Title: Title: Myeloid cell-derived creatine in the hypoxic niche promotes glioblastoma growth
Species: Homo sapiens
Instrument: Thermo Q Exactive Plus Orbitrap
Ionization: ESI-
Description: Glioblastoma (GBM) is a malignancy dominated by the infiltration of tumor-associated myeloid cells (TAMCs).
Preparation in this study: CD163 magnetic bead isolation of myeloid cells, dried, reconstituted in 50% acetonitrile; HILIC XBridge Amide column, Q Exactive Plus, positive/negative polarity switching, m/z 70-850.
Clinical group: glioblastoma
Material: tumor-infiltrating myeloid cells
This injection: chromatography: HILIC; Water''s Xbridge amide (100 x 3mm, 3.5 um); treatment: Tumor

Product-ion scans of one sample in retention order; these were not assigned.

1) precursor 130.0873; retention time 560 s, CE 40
88.0406	3
130.0873	100

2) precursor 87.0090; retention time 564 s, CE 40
63.9733	19
84.0754	20
87.0089	100

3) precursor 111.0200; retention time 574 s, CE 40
74.3814	3
77.0860	3
101.3385	4
107.6687	4
111.0200	100

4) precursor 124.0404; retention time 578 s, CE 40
53.0233	30
54.5145	27
59.0137	100
73.3240	27
84.0383	31
121.6755	29

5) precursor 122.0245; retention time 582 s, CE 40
51.9826	23
60.0169	32
94.0298	34
96.9735	33
113.9323	26
122.0246	100

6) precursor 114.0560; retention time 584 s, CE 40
66.0348	2
114.0560	100

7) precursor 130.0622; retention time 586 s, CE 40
88.0406	100

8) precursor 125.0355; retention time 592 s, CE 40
59.0136	75
108.0275	24
125.0355	100

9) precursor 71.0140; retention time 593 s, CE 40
68.5564	35
71.0140	100

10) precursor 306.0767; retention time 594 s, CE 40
73.6909	51
74.0250	59
143.0460	100
225.5504	62

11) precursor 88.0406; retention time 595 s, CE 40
64.8203	1
88.0406	100

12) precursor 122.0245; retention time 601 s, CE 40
51.6242	29
53.2896	25
61.9883	46
62.3236	31
122.0246	100

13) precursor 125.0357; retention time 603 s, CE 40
59.0137	45
102.9801	29
125.0356	100

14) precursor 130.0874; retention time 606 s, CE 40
88.0409	3
130.0874	100

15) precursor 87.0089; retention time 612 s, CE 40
70.0229	28
73.1947	30
79.3207	31
87.0090	100

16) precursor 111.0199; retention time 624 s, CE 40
63.1201	4
63.8745	4
69.1541	4
80.1876	3
107.0709	4
111.0200	100

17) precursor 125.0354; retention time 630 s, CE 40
63.0043	40
75.9824	34
81.1008	39
125.0356	100

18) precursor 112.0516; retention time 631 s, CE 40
68.9958	2
112.0516	100

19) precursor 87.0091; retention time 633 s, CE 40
54.0103	25
54.2702	25
59.1083	32
61.5297	31
64.2038	30
77.4614	32
87.0090	100

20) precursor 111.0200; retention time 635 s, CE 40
76.0484	4
78.8537	4
93.9630	4
100.3030	4
100.4939	4
111.0199	100

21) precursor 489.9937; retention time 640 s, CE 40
111.4967	78
129.5635	82
299.8983	100

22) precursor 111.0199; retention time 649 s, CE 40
52.4024	4
87.3768	4
95.5472	4
98.4265	5
103.7375	5
111.0199	100

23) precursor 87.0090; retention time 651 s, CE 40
50.8210	28
52.1101	30
52.1372	30
73.2746	35
87.0090	100

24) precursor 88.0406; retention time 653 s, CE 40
55.9132	1
88.0406	100

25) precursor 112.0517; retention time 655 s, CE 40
112.0516	100

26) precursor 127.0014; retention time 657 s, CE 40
61.0181	94
64.5783	88
105.2734	100

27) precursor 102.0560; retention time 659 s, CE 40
77.8458	11
102.0559	100

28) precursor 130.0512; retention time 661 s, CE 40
88.0407	100
130.0508	67

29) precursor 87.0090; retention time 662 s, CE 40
51.3654	28
63.3457	31
74.4843	31
87.0091	100

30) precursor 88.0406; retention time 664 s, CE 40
88.0406	100

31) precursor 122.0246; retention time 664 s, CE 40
53.9018	18
59.0138	21
61.9883	77
122.0246	100

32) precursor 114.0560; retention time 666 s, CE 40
66.0343	1
114.0560	100

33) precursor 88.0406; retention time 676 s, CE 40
51.1717	1
56.5637	1
56.8681	1
62.4824	1
82.8192	1
88.0406	100

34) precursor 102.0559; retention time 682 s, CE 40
61.9883	24
102.0558	100

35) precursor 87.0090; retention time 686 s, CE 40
69.5101	27
74.1241	31
78.1200	33
87.0091	100

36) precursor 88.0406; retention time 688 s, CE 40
62.1091	1
62.6814	1
74.6809	1
88.0406	100

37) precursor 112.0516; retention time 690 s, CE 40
68.9956	1
112.0516	100

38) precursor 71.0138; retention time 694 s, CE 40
53.6884	22
71.0140	100

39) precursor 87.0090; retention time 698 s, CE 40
50.2635	19
50.5135	19
53.7571	22
57.8397	21
60.4094	22
60.5127	24
63.1187	20
68.8415	22
69.5269	22
87.0090	100

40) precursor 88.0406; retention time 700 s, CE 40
57.8332	1
62.2647	1
88.0406	100

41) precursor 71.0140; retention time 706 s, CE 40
67.1242	23
71.0140	100

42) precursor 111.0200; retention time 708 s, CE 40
68.7859	3
68.8778	3
90.8387	3
100.7053	3
111.0199	100

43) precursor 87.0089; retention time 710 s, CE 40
54.0039	26
77.6780	35
87.0091	100

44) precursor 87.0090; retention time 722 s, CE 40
52.8916	21
60.3182	18
68.2657	19
82.1590	24
87.0089	100

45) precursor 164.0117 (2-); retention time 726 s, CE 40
96.9696	9
121.0296	100

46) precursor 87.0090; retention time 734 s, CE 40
51.6459	24
58.4899	25
60.1116	26
64.0817	25
75.3861	26
87.0090	100

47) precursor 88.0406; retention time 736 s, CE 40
71.0134	1
88.0406	100

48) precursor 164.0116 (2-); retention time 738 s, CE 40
96.9693	7
121.0295	100

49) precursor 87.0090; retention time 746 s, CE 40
51.3733	31
68.8757	32
73.3865	31
75.7180	29
78.9902	29
80.2236	33
87.0088	100

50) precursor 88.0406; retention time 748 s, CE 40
69.6372	1
88.0406	100

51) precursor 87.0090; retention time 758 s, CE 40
51.7224	27
59.1242	27
62.6546	31
69.5160	32
87.0090	100

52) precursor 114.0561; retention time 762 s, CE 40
86.0252	1
114.0560	100

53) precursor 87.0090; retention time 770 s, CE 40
50.2866	20
69.8260	22
83.3138	23
87.0090	100

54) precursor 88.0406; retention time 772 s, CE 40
88.0406	100

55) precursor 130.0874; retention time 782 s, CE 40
88.0408	4
130.0874	100

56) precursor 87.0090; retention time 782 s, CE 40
50.6391	19
51.6974	26
61.7898	21
80.0346	27
87.0091	100

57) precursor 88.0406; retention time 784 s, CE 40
88.0406	100

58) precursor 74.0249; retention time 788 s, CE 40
57.9931	2
69.4312	2
71.6848	2
74.0249	100

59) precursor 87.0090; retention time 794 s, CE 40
60.1331	20
75.0341	21
77.4305	20
84.6764	22
87.0090	100

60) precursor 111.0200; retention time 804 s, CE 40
64.1795	4
67.0189	11
82.3593	3
111.0200	100

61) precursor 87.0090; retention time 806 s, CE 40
53.4263	17
63.3921	18
79.3643	18
87.0092	100

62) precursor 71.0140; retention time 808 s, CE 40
71.0139	100

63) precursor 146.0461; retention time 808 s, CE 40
59.0137	85
61.0143	82
70.5208	71
78.3338	81
81.8544	84
95.2835	100
142.3231	86
